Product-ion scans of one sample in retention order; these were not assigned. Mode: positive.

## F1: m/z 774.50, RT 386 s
dominant: 265.034; 281.010; 756.878; 758.213 | intermediate: 243.055; 283.010; 717.166; 754.902; 761.213; 771.840

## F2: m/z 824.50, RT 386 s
dominant: 281.011; 549.072; 820.351 | intermediate: 265.034; 283.011; 551.073; 633.297; 772.856; 804.757; 812.824

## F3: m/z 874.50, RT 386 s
dominant: 281.007; 717.175; 850.460; 854.567; 859.031; 860.456; 863.636; 865.617; 868.064; 870.360

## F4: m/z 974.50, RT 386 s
dominant: 281.010; 951.446; 952.840; 957.489; 958.153; 958.479; 960.738; 963.051; 964.832; 970.476

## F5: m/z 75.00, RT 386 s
dominant: 59.050 | intermediate: 53.002; 60.046 | minor: 53.038; 55.056; 60.083; 61.029; 61.041; 69.045; 70.066

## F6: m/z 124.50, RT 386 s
dominant: 58.065; 59.050; 118.065; 118.087 | intermediate: 59.072; 65.037; 70.065; 91.055; 115.055; 117.062

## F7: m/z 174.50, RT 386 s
dominant: 118.064; 146.058 | intermediate: 91.054; 115.053; 117.058; 124.050; 142.064; 143.072; 144.079; 170.059

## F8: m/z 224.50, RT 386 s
dominant: 118.065; 146.060; 188.070 | intermediate: 132.081; 143.073; 144.080; 147.063; 159.092; 170.061; 189.074

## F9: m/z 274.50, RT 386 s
dominant: 149.023 | intermediate: 150.027; 261.136; 265.035 | minor: 121.029; 188.072; 205.087; 229.219; 239.149; 258.113

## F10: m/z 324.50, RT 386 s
dominant: 249.063; 265.039; 317.118 | intermediate: 197.930; 205.093; 227.085; 281.014; 301.138; 304.179; 305.071

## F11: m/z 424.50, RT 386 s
dominant: 188.070; 205.095 | intermediate: 146.058; 189.072; 206.097; 227.078 | minor: 221.082; 249.060; 265.030; 281.012

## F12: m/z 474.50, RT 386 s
dominant: 249.060; 265.034; 341.018; 429.090; 445.118 | intermediate: 147.065; 221.083; 342.017; 446.122; 447.116

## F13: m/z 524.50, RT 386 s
dominant: 265.034; 281.051 | intermediate: 221.084; 249.058; 281.015; 282.052; 283.048; 415.039; 503.107; 519.143

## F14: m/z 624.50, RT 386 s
dominant: 355.070; 602.315; 610.178; 611.185 | intermediate: 281.020; 356.068; 609.287; 611.293; 612.177; 612.281

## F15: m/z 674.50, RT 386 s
dominant: 249.061; 265.036; 281.006; 429.091; 491.108; 665.216 | intermediate: 243.046; 341.018; 475.130; 662.264

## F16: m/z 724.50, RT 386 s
dominant: 281.012; 589.311; 701.211; 707.342 | intermediate: 265.034; 565.038; 716.341; 716.818; 718.695; 720.142

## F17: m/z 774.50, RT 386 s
dominant: 265.039; 281.011; 701.219; 758.210; 758.246; 759.225; 760.231 | intermediate: 243.050; 551.058; 565.040

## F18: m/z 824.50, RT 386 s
dominant: 281.008 | intermediate: 265.031; 491.095; 549.067; 802.245; 806.860; 808.931; 809.341; 819.845; 820.844

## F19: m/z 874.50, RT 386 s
dominant: 281.006; 852.075; 855.938; 857.191; 865.293; 870.409 | intermediate: 850.452; 854.220; 867.367; 871.238

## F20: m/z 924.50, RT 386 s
dominant: 901.117; 901.455; 901.778 | intermediate: 281.007; 902.113; 902.433; 907.026; 908.261; 914.447; 917.250

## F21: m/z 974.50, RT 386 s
dominant: 281.006; 953.237; 956.418; 966.330; 969.959 | intermediate: 583.028; 756.874; 951.520; 957.828; 970.970

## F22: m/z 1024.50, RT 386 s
dominant: 243.053; 281.014; 1002.450; 1004.443; 1012.513; 1014.260 | intermediate: 1016.904; 1018.120; 1018.176; 1022.974

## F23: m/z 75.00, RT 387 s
dominant: 59.050 | intermediate: 53.001; 69.045 | minor: 53.039; 55.053; 57.054; 60.045; 60.082; 61.029; 70.067

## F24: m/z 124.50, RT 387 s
dominant: 58.064; 59.049; 118.084 | intermediate: 59.072; 65.038; 70.065; 77.038; 91.052; 117.057; 118.063

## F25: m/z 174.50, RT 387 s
dominant: 118.065; 146.061 | intermediate: 91.055; 115.055; 117.059; 142.065; 143.072; 144.080; 147.064; 170.061

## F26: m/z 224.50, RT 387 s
dominant: 118.066; 146.061; 188.072 | intermediate: 115.055; 117.060; 132.082; 143.074; 144.082; 147.064; 189.075

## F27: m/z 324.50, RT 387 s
dominant: 249.065; 265.036 | intermediate: 159.087; 197.928; 281.005; 301.143; 304.179; 305.069; 317.121; 321.144

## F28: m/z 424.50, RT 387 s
dominant: 188.070; 205.096 | intermediate: 146.060; 189.075; 206.099; 227.079 | minor: 243.052; 249.060; 281.009; 295.104

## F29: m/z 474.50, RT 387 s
dominant: 249.063; 265.035; 341.019; 445.120 | intermediate: 281.011; 369.123; 429.089; 446.122; 447.119; 459.180

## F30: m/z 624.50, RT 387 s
dominant: 355.068; 602.316; 610.177; 611.178 | intermediate: 265.035; 281.011; 356.071; 611.290; 612.183; 612.294

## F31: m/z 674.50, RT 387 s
dominant: 249.064; 265.036; 281.011; 429.095; 665.235 | intermediate: 341.023; 355.075; 447.131; 475.138; 662.271

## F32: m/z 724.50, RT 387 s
dominant: 265.036; 281.010; 589.308; 701.202; 706.386; 715.352; 716.334 | intermediate: 549.073; 707.375; 720.338

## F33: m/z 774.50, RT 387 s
dominant: 265.040; 281.015; 758.221; 759.224 | intermediate: 243.052; 565.037; 701.206; 755.096; 760.250; 764.094

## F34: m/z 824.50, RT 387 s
dominant: 281.008; 820.348 | intermediate: 265.028; 282.004; 565.034; 733.188; 802.401; 811.067; 812.473; 816.852

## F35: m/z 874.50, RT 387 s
dominant: 281.007; 850.427; 855.891; 857.326; 866.626; 866.801; 870.378 | intermediate: 851.082; 865.056; 872.377

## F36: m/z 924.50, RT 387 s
dominant: 901.456 | intermediate: 281.010; 901.106; 901.778; 902.118; 902.441; 906.421; 907.069; 913.383; 922.994

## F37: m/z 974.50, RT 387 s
dominant: 265.042; 281.013; 955.751; 956.450; 957.822; 958.489; 958.901; 959.442; 971.149; 971.725

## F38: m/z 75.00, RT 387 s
dominant: 59.050 | intermediate: 53.003; 61.030; 65.041; 69.045 | minor: 53.039; 60.046; 60.059; 63.024; 70.068

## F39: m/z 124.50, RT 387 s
dominant: 58.064; 59.047; 118.084 | intermediate: 65.036; 70.065; 91.055; 117.062; 118.065; 119.082; 121.028

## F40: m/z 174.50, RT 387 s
dominant: 118.064; 146.059 | intermediate: 91.053; 115.054; 117.060; 124.050; 142.064; 143.073; 144.079; 170.059

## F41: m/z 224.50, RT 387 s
dominant: 118.065; 146.061; 188.071 | intermediate: 115.055; 117.060; 132.081; 143.074; 144.081; 159.093; 189.074

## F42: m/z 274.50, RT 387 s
dominant: 149.023 | intermediate: 150.025; 265.032 | minor: 104.105; 121.028; 205.087; 239.150; 258.115; 261.127; 266.039

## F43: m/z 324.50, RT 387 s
dominant: 249.061; 265.035; 281.006 | intermediate: 166.086; 205.093; 227.078; 301.144; 304.165; 305.167; 317.118

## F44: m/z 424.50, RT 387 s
dominant: 188.072; 205.098 | intermediate: 146.062; 185.119; 189.076; 227.080 | minor: 206.101; 221.087; 265.041; 295.100

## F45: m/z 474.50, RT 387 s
dominant: 249.064; 265.037; 341.020; 429.088; 445.122; 446.126 | intermediate: 221.085; 281.016; 369.126; 447.124

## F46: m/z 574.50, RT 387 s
dominant: 433.209; 572.287 | intermediate: 237.140; 265.038; 281.012; 336.155; 425.212; 434.219; 442.243; 571.303

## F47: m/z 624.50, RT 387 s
dominant: 355.070; 602.309; 610.182; 611.181; 611.287; 612.178 | intermediate: 221.085; 265.034; 281.050; 356.069

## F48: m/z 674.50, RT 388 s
dominant: 265.035; 281.008 | intermediate: 243.053; 249.065; 341.017; 355.068; 429.093; 430.098; 665.224; 669.282

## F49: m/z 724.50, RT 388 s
dominant: 265.035; 281.010; 533.091; 549.072; 589.314; 590.308; 701.212; 701.901; 716.333 | intermediate: 716.840

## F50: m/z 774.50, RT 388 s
dominant: 281.014 | intermediate: 265.036; 757.826; 758.217; 760.241; 761.199; 766.912; 770.917; 771.062; 772.883

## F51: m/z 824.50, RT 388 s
dominant: 243.055; 265.037; 281.018; 803.402; 805.430; 805.869; 820.339; 821.359 | intermediate: 800.977; 815.391

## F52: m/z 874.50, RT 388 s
dominant: 281.011 | intermediate: 243.054; 265.040; 274.094; 780.870; 799.911; 852.330; 856.739; 870.405; 871.390

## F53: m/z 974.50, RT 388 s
dominant: 281.014; 565.045; 952.760; 953.655; 957.794; 959.197; 959.448; 960.996; 966.337 | intermediate: 717.166

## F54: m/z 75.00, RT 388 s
dominant: 59.049 | intermediate: 53.001; 60.046; 61.035; 69.043 | minor: 53.038; 55.053; 58.065; 60.081; 70.062

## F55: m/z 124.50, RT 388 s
dominant: 58.064; 118.085 | intermediate: 59.048; 59.070; 65.037; 70.065; 73.062; 91.053; 115.054; 121.027

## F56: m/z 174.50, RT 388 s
dominant: 118.066; 143.074; 146.061 | intermediate: 91.055; 115.055; 116.059; 117.059; 142.066; 144.081; 170.062

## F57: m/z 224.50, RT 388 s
dominant: 118.064; 146.059; 188.070 | intermediate: 115.054; 132.080; 143.073; 144.079; 147.063; 159.091; 189.074

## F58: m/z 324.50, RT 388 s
dominant: 249.058; 265.032 | intermediate: 144.076; 159.079; 188.068; 281.003; 301.137; 303.144; 317.146; 320.118

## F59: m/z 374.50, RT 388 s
dominant: 149.022; 165.090; 265.035; 341.113; 355.067; 359.131; 371.099 | intermediate: 249.060; 281.006; 356.070

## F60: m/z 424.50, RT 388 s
dominant: 188.072; 205.099 | intermediate: 146.061; 189.074; 206.100; 207.036; 227.081; 249.064; 265.038; 295.102

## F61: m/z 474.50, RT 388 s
dominant: 147.066; 249.060; 265.035; 341.016; 429.091; 445.118 | intermediate: 221.083; 342.020; 369.119; 446.121

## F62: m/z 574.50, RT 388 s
dominant: 205.098; 265.035; 281.007; 433.208; 572.281 | intermediate: 249.058; 336.155; 442.231; 569.294; 571.298

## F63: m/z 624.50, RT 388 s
dominant: 355.067; 610.182; 611.185; 612.190 | intermediate: 265.037; 356.073; 602.323; 607.234; 611.299; 612.287

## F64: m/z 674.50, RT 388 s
dominant: 265.036; 281.010; 341.018; 429.083; 430.084; 665.225 | intermediate: 221.085; 355.077; 650.336; 663.256

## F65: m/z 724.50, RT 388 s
dominant: 265.035; 281.012; 589.306; 706.389; 707.350; 716.821 | intermediate: 590.324; 701.202; 702.190; 717.191

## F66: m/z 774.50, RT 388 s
dominant: 281.009; 758.221 | intermediate: 243.050; 265.033; 283.023; 414.899; 759.236; 760.216; 761.179; 771.380

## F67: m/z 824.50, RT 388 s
dominant: 265.032; 281.011; 565.031; 802.425; 816.398 | intermediate: 674.946; 775.162; 800.963; 803.389; 804.767

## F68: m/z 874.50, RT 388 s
dominant: 281.013; 850.414; 852.965; 859.849; 865.409; 867.034; 867.648; 869.451 | intermediate: 859.470; 863.469

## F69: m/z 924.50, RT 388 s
dominant: 281.012; 901.447; 901.776; 902.140; 902.434; 906.257; 916.788 | intermediate: 265.042; 717.189; 915.152

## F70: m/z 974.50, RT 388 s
dominant: 281.003; 957.419; 958.159; 959.420; 959.792; 960.505; 965.427; 965.835; 970.855 | intermediate: 957.809

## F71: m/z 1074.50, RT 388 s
dominant: 1067.872; 1068.088; 1068.282; 1068.472 | intermediate: 281.009; 1010.058; 1067.660; 1068.682; 1069.663; 1072.864

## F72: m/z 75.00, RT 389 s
dominant: 59.050 | intermediate: 61.034 | minor: 51.025; 53.004; 58.878; 60.051; 60.081; 69.045; 70.065; 73.066

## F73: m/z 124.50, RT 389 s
dominant: 58.066; 118.086 | intermediate: 59.049; 59.073; 65.039; 70.064; 77.039; 91.053; 106.068; 117.063

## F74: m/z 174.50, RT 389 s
dominant: 118.064; 146.060 | intermediate: 91.054; 115.054; 117.059; 124.049; 142.065; 143.073; 144.080; 170.060

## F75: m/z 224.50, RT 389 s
dominant: 118.063; 146.059; 188.070 | intermediate: 115.052; 117.058; 132.080; 143.071; 144.079; 159.091; 189.073

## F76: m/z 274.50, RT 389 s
dominant: 149.023 | intermediate: 150.026; 261.137 | minor: 86.096; 121.026; 132.100; 146.059; 205.085; 223.102; 265.036

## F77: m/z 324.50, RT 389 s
dominant: 249.062; 265.034 | intermediate: 130.064; 188.072; 197.930; 205.091; 261.117; 304.178; 305.168; 317.147

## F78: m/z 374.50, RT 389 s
dominant: 165.092; 249.062; 265.035; 267.001; 355.071; 359.132 | intermediate: 149.024; 183.104; 341.124; 371.102

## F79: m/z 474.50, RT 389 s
dominant: 249.058; 265.032; 341.017; 429.087; 445.116 | intermediate: 221.083; 369.120; 446.119; 447.114; 462.144

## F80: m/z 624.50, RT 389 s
dominant: 355.068; 610.186; 611.185; 612.183 | intermediate: 281.013; 356.075; 602.310; 611.305; 612.294; 613.188

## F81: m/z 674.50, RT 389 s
dominant: 265.035; 281.009; 341.018; 355.069; 429.089; 430.090; 431.089; 491.115; 663.682; 665.235

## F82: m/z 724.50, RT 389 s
dominant: 265.034; 281.007; 589.315; 701.217; 706.391; 707.391; 716.334; 716.831 | intermediate: 283.006; 703.828

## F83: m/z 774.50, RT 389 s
dominant: 265.038; 281.006; 758.229; 759.237; 760.212 | intermediate: 491.103; 549.062; 640.960; 755.274; 760.854

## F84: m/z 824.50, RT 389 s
dominant: 281.006; 565.055; 814.668 | intermediate: 243.061; 282.040; 583.038; 633.271; 730.311; 814.833; 820.371

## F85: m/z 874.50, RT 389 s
dominant: 281.011; 851.049; 859.219; 867.427; 871.373 | intermediate: 549.066; 859.643; 867.631; 870.337; 870.844

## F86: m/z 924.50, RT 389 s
dominant: 243.052; 901.452; 901.782; 902.416; 904.831; 908.446; 909.026; 914.779; 915.118; 915.435

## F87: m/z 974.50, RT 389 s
dominant: 265.030; 281.007; 953.271; 957.409; 958.140; 961.473; 966.300; 971.163 | intermediate: 959.350; 969.419

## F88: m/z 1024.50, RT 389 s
dominant: 281.013; 1001.149; 1002.043; 1002.254; 1002.455; 1002.670; 1004.442; 1006.465; 1009.428; 1013.955

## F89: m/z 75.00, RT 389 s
dominant: 59.050 | intermediate: 53.002; 60.049; 61.034; 69.047 | minor: 53.038; 55.055; 56.054; 58.871; 72.045

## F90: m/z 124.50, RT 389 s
dominant: 58.066; 118.088 | intermediate: 59.050; 59.073; 65.039; 70.065; 73.066; 91.055; 121.034; 121.069

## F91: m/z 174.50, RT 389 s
dominant: 118.064; 146.060 | intermediate: 91.054; 115.054; 116.060; 117.058; 142.065; 143.072; 144.080; 170.060

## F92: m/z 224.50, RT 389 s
dominant: 118.064; 146.060; 188.071 | intermediate: 115.053; 117.058; 132.080; 143.072; 144.080; 159.092; 189.075

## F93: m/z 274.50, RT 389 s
dominant: 149.023 | intermediate: 150.027; 261.143 | minor: 84.044; 86.096; 121.028; 132.102; 205.087; 258.115; 265.036

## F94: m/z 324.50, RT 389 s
dominant: 249.064; 265.037 | intermediate: 281.017; 301.148; 303.096; 304.174; 305.069; 305.162; 317.117; 322.092

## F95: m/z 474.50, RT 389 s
dominant: 221.085; 249.060; 265.033; 341.022; 369.122; 429.091; 445.123; 446.124 | intermediate: 147.065; 342.022

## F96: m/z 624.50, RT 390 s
dominant: 355.068; 602.310; 610.179; 611.185 | intermediate: 356.079; 603.323; 611.284; 612.184; 612.296; 613.182

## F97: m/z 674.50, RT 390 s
dominant: 265.037; 429.088 | intermediate: 281.011; 341.023; 491.105; 653.290; 662.270; 664.772; 665.226; 668.236

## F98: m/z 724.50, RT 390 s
dominant: 281.008; 507.079; 628.385; 706.386; 716.334; 720.327 | intermediate: 265.035; 707.369; 713.119; 722.275

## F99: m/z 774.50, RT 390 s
dominant: 281.019; 758.227; 759.231 | intermediate: 265.037; 281.049; 283.014; 758.334; 760.233; 764.236; 769.821

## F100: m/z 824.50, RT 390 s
dominant: 281.008; 565.056 | intermediate: 265.035; 800.931; 801.859; 804.359; 804.731; 812.841; 816.423; 819.845

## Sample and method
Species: Homo sapiens
Mass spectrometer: TripleTOF 5600+
This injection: material: serum; clinical group: NASH without carcinoma; method: SWATH positive mode
Dataset: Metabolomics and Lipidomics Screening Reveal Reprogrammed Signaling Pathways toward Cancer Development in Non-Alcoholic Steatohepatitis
